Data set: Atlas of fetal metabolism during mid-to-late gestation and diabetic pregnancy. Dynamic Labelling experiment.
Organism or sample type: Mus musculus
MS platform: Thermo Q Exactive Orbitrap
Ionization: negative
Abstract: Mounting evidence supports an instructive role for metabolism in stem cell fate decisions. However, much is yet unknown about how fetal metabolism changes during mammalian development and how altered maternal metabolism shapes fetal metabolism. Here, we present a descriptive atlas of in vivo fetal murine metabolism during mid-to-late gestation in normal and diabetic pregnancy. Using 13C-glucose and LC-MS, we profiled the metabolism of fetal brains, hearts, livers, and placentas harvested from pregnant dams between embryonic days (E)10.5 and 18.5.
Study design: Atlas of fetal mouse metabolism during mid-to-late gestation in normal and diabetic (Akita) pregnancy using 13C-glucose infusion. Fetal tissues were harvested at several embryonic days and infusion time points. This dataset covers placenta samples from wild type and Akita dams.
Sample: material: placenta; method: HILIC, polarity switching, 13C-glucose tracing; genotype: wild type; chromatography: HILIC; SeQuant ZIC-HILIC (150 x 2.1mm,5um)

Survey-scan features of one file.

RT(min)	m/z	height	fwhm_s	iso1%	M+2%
5.19	270.0641	1.3e5	27	8	-
5.19	172.9563	1.3e5	34	-	-
5.19	321.9882	4.0e4	17	-	-
5.19	268.9231	2.9e4	20	-	-
5.19	310.8762	2.9e4	20	-	-
5.19	135.0225	2.2e4	30	-	-
5.19	225.0341	2.2e4	17	-	-
5.19	96.9867	1.6e4	27	-	-
5.19	364.9548	1.4e4	13	-	-
5.19	324.0712	1.3e4	20	-	-
5.19	140.0337	1.3e4	13	-	-
5.19	125.0227	1.0e4	17	-	-
5.25	334.8945	1.4e5	20	-	-
5.25	294.9021	1.1e5	24	-	-
5.25	206.9484	6.9e4	27	-	-
5.25	312.0097	6.0e4	27	-	-
5.25	277.9234	5.5e4	20	-	-
5.25	377.9809	5.0e4	20	-	-
5.25	185.0414	4.7e4	24	-	-
5.25	341.1448	4.2e4	17	-	-
5.25	244.9044	3.7e4	20	-	-
5.25	312.9128	3.6e4	20	-	-
5.25	184.9659	3.3e4	36	-	-
5.25	171.9587	3.1e4	27	-	-
5.25	417.9734	3.1e4	20	-	-
5.25	343.8947	2.7e4	20	-	-
5.25	455.0950	2.6e4	20	-	-
5.25	264.0590	2.5e4	20	-	-
5.25	350.8682	2.2e4	20	-	-
5.25	416.8398	2.1e4	20	-	-
5.25	305.0354	2.1e4	17	-	-
5.25	483.9446	1.8e4	20	-	-
5.25	272.0174	1.8e4	20	-	-
5.25	283.0671	1.6e4	17	-	-
5.25	124.0387	1.3e4	36	-	-
5.25	589.9080	1.1e4	14	-	-
5.25	133.0391	1.1e4	34	-	-
5.31	784.1465	1.8e5	17	35	-
5.31	140.9765	1.3e5	34	-	-
5.31	400.8658	8.6e4	24	-	-
